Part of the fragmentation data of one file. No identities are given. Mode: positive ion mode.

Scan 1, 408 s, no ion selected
184.1000 100

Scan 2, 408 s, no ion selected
184.1000 100

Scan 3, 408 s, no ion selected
184.1000 100

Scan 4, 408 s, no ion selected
184.1000 100

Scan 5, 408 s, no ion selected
184.1000 100

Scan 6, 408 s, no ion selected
346.3000 100

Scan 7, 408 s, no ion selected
184.1000 100

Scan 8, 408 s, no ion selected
184.1000 100

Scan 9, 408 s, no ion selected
184.1000 100

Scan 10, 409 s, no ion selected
184.1000 100

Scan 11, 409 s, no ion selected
346.3000 100

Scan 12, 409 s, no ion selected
184.1000 100

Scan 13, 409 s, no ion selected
184.1000 100

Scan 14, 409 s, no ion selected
346.3000 100

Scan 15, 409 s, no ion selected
184.1000 100

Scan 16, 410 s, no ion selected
184.1000 100

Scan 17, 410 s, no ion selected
346.3000 100

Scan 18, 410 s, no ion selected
184.1000 100

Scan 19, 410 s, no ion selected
184.1000 100

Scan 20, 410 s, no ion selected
346.3000 100

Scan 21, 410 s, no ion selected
184.1000 100

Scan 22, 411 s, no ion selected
184.1000 100

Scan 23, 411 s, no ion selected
346.3000 100

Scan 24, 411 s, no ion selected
184.1000 100

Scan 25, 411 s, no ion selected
184.1000 100

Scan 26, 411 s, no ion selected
346.3000 100

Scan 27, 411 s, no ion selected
184.1000 100

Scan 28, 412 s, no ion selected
184.1000 100

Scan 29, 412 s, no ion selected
346.3000 100

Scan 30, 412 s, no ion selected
184.1000 100

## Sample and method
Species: Mus musculus
Mass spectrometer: Agilent 6460 QQQ
Method: standard dilution 1 in 300
Material: liver metabolite extract with MED1 condensates
Metabolite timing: added before incubation
Treatment: MED1 low-complexity domain with 150 nM RNA
Fraction: condensate
Extract: no heat step
Data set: Biomolecular condensates create phospholipid-enriched microenvironments (Part 6)
